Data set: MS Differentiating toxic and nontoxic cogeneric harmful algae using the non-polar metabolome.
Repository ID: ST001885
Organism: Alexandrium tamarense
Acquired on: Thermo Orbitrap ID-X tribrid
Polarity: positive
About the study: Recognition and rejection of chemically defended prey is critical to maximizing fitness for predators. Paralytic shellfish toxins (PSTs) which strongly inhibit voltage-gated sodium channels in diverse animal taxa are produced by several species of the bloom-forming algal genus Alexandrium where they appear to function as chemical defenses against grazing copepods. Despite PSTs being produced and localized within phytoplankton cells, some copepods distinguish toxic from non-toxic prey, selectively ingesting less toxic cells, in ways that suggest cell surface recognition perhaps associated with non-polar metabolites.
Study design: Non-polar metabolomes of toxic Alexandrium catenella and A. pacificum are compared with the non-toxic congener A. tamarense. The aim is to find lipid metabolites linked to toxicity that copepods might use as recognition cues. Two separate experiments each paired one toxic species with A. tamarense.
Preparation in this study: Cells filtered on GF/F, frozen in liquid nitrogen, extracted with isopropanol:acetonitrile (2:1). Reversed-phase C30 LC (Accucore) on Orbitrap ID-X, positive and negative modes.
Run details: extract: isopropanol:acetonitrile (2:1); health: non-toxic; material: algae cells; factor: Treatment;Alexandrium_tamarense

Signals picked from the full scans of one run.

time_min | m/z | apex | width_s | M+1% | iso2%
2.98 | 793.486 | 2.1e6 | 3 | 45 | -
2.98 | 846.609 | 1.1e6 | 3 | 62 | -
2.98 | 624.520 | 4.3e5 | 5 | 51 | -
2.98 | 601.444 | 3.4e5 | 4 | - | -
2.98 | 561.451 | 3.3e5 | 6 | - | -
2.99 | 762.531 | 4.5e5 | 7 | - | -
2.99 | 885.474 | 3.6e5 | 3 | 51 | -
2.99 | 1583.028 | 3.2e5 | 2 | 91 | -
2.99 | 833.460 | 3.0e5 | 2 | - | -
2.99 | 800.531 | 2.8e5 | 5 | - | -
3.00 | 720.541 | 2.1e6 | 5 | 56 | 12
3.00 | 832.593 | 1.6e6 | 6 | - | -
3.00 | 1006.698 | 9.4e5 | 4 | 62 | 31
3.00 | 1229.708 | 6.7e5 | 4 | 40 | -
3.00 | 852.598 | 5.6e5 | 4 | 69 | -
3.00 | 851.563 | 5.1e5 | 3 | 65 | -
3.00 | 682.525 | 2.8e5 | 6 | - | -
3.01 | 1611.983 | 2.8e6 | 3 | 94 | 46
3.01 | 732.541 | 2.5e6 | 3 | 28 | 10
3.01 | 656.510 | 2.0e6 | 7 | - | -
3.01 | 839.542 | 1.4e6 | 3 | - | -
3.01 | 706.719 | 1.4e6 | 4 | 49 | 12
3.01 | 633.452 | 1.4e6 | 4 | 41 | -
3.01 | 574.468 | 1.3e6 | 3 | 45 | -
3.01 | 882.610 | 9.8e5 | 3 | 58 | 62
3.01 | 1163.881 | 7.9e5 | 3 | 103 | 48
3.01 | 1651.021 | 7.1e5 | 3 | 105 | -
3.01 | 896.625 | 6.8e5 | 4 | 63 | -
3.01 | 331.227 | 6.5e5 | 2 | - | -
3.01 | 746.536 | 5.4e5 | 3 | - | -
3.01 | 855.545 | 4.7e5 | 5 | - | -
3.01 | 795.505 | 4.7e5 | 4 | - | -
3.01 | 359.258 | 4.5e5 | 3 | - | -
3.01 | 870.588 | 4.0e5 | 6 | - | -
3.01 | 938.672 | 3.7e5 | 4 | 54 | -
3.02 | 771.589 | 2.7e6 | 3 | 48 | -
3.02 | 1002.615 | 2.2e6 | 4 | 59 | 22
3.02 | 838.527 | 9.4e5 | 3 | 34 | -
3.02 | 829.584 | 9.3e5 | 3 | 63 | -
3.03 | 752.589 | 1.1e6 | 3 | 63 | -
3.03 | 1228.705 | 1.0e6 | 6 | - | -
3.03 | 1751.053 | 7.2e5 | 3 | 92 | -
3.03 | 508.556 | 5.5e5 | 4 | - | -
3.04 | 824.531 | 2.0e6 | 4 | 61 | 22
3.04 | 828.599 | 1.1e6 | 4 | 63 | -
3.04 | 173.449 | 9.2e5 | 3 | - | -
3.04 | 854.542 | 7.3e5 | 4 | - | -
3.04 | 829.487 | 3.0e5 | 4 | - | -
3.05 | 756.493 | 2.0e6 | 3 | 47 | -
3.05 | 666.552 | 1.2e6 | 4 | 42 | -
3.05 | 796.573 | 7.0e5 | 6 | 56 | -
3.05 | 894.173 | 6.3e5 | 3 | - | -
3.05 | 879.161 | 5.3e5 | 4 | - | -
3.05 | 885.607 | 5.1e5 | 7 | - | -
3.05 | 861.479 | 4.4e5 | 4 | - | -
3.06 | 830.509 | 1.2e6 | 3 | 37 | -
3.06 | 880.150 | 4.2e5 | 4 | - | -
3.06 | 961.510 | 4.0e5 | 5 | - | -
3.06 | 895.188 | 3.4e5 | 3 | - | -
3.07 | 726.588 | 1.4e6 | 6 | 48 | -
3.07 | 839.600 | 1.3e6 | 3 | 40 | -
3.07 | 978.615 | 1.2e6 | 4 | 59 | -
3.07 | 657.513 | 1.1e6 | 6 | - | -
3.07 | 661.465 | 9.3e5 | 3 | - | -
3.07 | 909.679 | 3.5e5 | 3 | - | -
3.07 | 684.541 | 1.8e6 | 6 | 41 | -
3.07 | 740.604 | 1.0e6 | 6 | 36 | -
3.07 | 413.266 | 4.7e5 | 3 | - | -
3.08 | 1071.607 | 9.5e5 | 2 | - | -
3.08 | 462.415 | 5.5e5 | 2 | - | -
3.08 | 742.583 | 3.9e5 | 3 | - | -
3.08 | 737.472 | 3.7e5 | 3 | - | -
3.08 | 464.373 | 3.7e5 | 8 | - | -
3.09 | 868.570 | 1.5e6 | 3 | 57 | -
3.09 | 793.486 | 1.4e6 | 4 | 48 | -
3.09 | 338.342 | 1.3e6 | 6 | 35 | -
3.09 | 660.505 | 7.4e5 | 3 | 59 | -
3.09 | 675.676 | 6.6e5 | 5 | 66 | -
3.10 | 708.562 | 1.5e6 | 4 | 40 | -
3.10 | 858.624 | 6.6e5 | 2 | - | -
3.10 | 764.531 | 3.0e5 | 3 | - | -
3.12 | 635.467 | 2.0e6 | 4 | 47 | -
3.12 | 884.625 | 9.2e5 | 3 | - | -
3.12 | 333.242 | 8.6e5 | 4 | - | -
3.12 | 780.354 | 8.1e5 | 3 | - | -
3.12 | 792.898 | 7.8e5 | 4 | - | -
3.12 | 793.912 | 4.9e5 | 4 | - | -
3.13 | 1616.014 | 2.6e6 | 3 | 118 | 61
3.13 | 670.468 | 2.0e6 | 4 | 44 | -
3.13 | 173.448 | 1.7e6 | 3 | - | -
3.13 | 898.640 | 8.8e5 | 4 | - | -
3.13 | 835.476 | 7.3e5 | 3 | - | -
3.13 | 925.533 | 6.2e5 | 5 | - | -
3.13 | 740.546 | 5.3e5 | 3 | - | -
3.13 | 372.319 | 4.0e5 | 6 | - | -
3.14 | 1439.022 | 2.4e6 | 4 | 108 | 74
3.14 | 826.546 | 2.2e6 | 4 | 82 | -
3.14 | 760.573 | 1.0e6 | 4 | 55 | -
3.14 | 784.572 | 8.0e5 | 4 | 57 | -
3.14 | 699.503 | 7.1e5 | 3 | - | -
3.14 | 841.578 | 7.0e5 | 7 | - | -
3.14 | 840.543 | 6.7e5 | 4 | 71 | -
3.14 | 926.534 | 5.9e5 | 4 | - | -
3.14 | 419.316 | 5.2e5 | 6 | - | -
3.14 | 1851.258 | 4.9e5 | 6 | - | -
3.14 | 887.490 | 4.8e5 | 4 | - | -
3.14 | 492.405 | 3.1e5 | 8 | - | -
3.15 | 924.656 | 9.9e5 | 4 | 39 | -
3.15 | 831.501 | 6.0e5 | 3 | 40 | -
3.15 | 959.574 | 5.2e5 | 3 | - | -
3.15 | 858.540 | 5.0e5 | 3 | - | -
3.16 | 610.447 | 6.8e5 | 3 | - | -
3.16 | 698.499 | 5.3e5 | 3 | - | -
3.16 | 1074.577 | 3.9e5 | 3 | - | -
3.17 | 587.410 | 7.7e5 | 3 | 46 | -
3.17 | 730.582 | 5.7e5 | 2 | 47 | -
3.17 | 1579.021 | 4.5e5 | 2 | 102 | -
3.17 | 578.897 | 4.2e5 | 4 | - | -
3.17 | 898.544 | 3.7e5 | 4 | - | -
3.17 | 416.373 | 3.2e5 | 6 | - | -
3.17 | 1029.634 | 3.0e5 | 3 | - | -
3.18 | 838.546 | 2.6e6 | 3 | 54 | 14
3.18 | 870.588 | 1.1e6 | 4 | 68 | -
3.18 | 605.420 | 1.1e6 | 4 | 47 | -
3.18 | 843.502 | 7.9e5 | 3 | 39 | -
3.18 | 1231.814 | 6.7e5 | 3 | 88 | -
3.18 | 649.458 | 6.5e5 | 3 | - | -
3.18 | 616.515 | 6.1e5 | 3 | 27 | -
3.18 | 832.593 | 5.9e5 | 6 | - | -
3.18 | 383.400 | 5.7e5 | 3 | - | -
3.18 | 331.227 | 5.2e5 | 4 | - | -
3.18 | 1243.872 | 5.2e5 | 3 | - | -
3.18 | 850.619 | 3.9e5 | 3 | 67 | -
3.18 | 1386.921 | 3.7e5 | 2 | 83 | -
3.18 | 787.464 | 1.2e6 | 4 | 52 | -
3.18 | 930.645 | 1.2e6 | 7 | 54 | -
3.18 | 809.446 | 3.7e5 | 3 | - | -
3.18 | 643.376 | 3.6e5 | 3 | - | -
3.18 | 413.266 | 3.3e5 | 4 | - | -
3.18 | 536.588 | 3.2e5 | 2 | - | -
3.18 | 941.527 | 2.9e5 | 3 | - | -
3.19 | 664.536 | 1.4e6 | 3 | 49 | -
3.19 | 758.593 | 9.9e5 | 3 | 56 | -
3.19 | 810.540 | 4.4e5 | 3 | 41 | -
3.19 | 392.288 | 3.6e5 | 4 | - | -
3.20 | 814.583 | 2.2e6 | 3 | 50 | -
3.20 | 738.515 | 2.1e6 | 4 | 42 | -
3.20 | 611.467 | 7.2e5 | 4 | 35 | -
3.20 | 743.471 | 5.0e5 | 2 | - | -
3.20 | 816.543 | 4.1e5 | 3 | - | -
3.20 | 1555.022 | 3.8e5 | 3 | 56 | -
3.20 | 860.626 | 3.4e5 | 3 | - | -
3.20 | 642.473 | 3.0e5 | 4 | - | -
3.21 | 848.604 | 2.9e5 | 3 | - | -
3.22 | 896.592 | 1.4e6 | 4 | - | -
3.22 | 860.605 | 6.9e5 | 3 | - | -
3.22 | 1116.668 | 6.9e5 | 4 | 77 | -
3.23 | 1646.120 | 5.4e5 | 3 | - | -
3.24 | 1766.181 | 1.6e6 | 2 | 120 | 69
3.24 | 879.979 | 1.0e6 | 4 | - | -
3.24 | 865.321 | 1.0e6 | 4 | - | -
3.24 | 866.310 | 6.9e5 | 3 | - | -
3.24 | 880.994 | 6.4e5 | 3 | - | -
3.25 | 173.448 | 1.4e6 | 8 | - | -
3.25 | 218.276 | 3.9e5 | 3 | - | -
3.26 | 762.588 | 7.6e5 | 4 | - | -
3.26 | 1851.257 | 5.1e5 | 6 | - | -
3.28 | 1666.151 | 1.4e6 | 2 | 83 | -
3.28 | 760.573 | 5.7e5 | 2 | - | -
3.29 | 674.520 | 2.0e6 | 4 | 26 | -
3.29 | 173.449 | 1.8e6 | 4 | - | -
3.29 | 766.503 | 1.2e6 | 3 | - | -
3.29 | 653.441 | 9.0e5 | 3 | - | -
3.30 | 1425.007 | 2.6e6 | 4 | - | -
3.30 | 778.714 | 1.2e6 | 3 | - | -
3.30 | 1930.922 | 1.0e6 | 3 | - | -
3.30 | 810.529 | 9.2e5 | 4 | - | -
3.30 | 1851.238 | 7.1e5 | 4 | - | -
3.30 | 767.493 | 5.8e5 | 4 | - | -
3.30 | 193.268 | 4.2e5 | 4 | - | -
3.31 | 616.515 | 2.9e6 | 4 | 28 | -
3.31 | 1566.119 | 2.8e6 | 4 | 104 | 67
3.31 | 746.557 | 1.8e6 | 4 | 59 | -
3.32 | 607.436 | 1.0e6 | 4 | - | -
3.32 | 754.562 | 7.9e5 | 3 | - | -
3.33 | 740.546 | 1.9e6 | 5 | - | -
3.33 | 716.568 | 1.3e6 | 4 | 41 | -
3.33 | 855.594 | 1.1e6 | 3 | 62 | -
3.34 | 834.540 | 2.9e6 | 4 | 39 | 10
3.34 | 1400.982 | 1.8e6 | 3 | 79 | 60
3.34 | 816.598 | 1.7e6 | 3 | 51 | -
3.34 | 698.499 | 1.4e6 | 5 | 48 | -
3.34 | 465.514 | 1.0e6 | 3 | - | -
3.34 | 862.542 | 8.7e5 | 5 | - | -
3.34 | 636.462 | 3.4e5 | 2 | - | -
3.35 | 602.499 | 2.7e6 | 4 | 35 | -
3.35 | 629.418 | 2.1e6 | 3 | 30 | -
3.35 | 886.619 | 6.7e5 | 4 | - | -
3.35 | 736.513 | 5.5e5 | 3 | - | -
3.36 | 652.494 | 1.1e6 | 3 | 48 | -
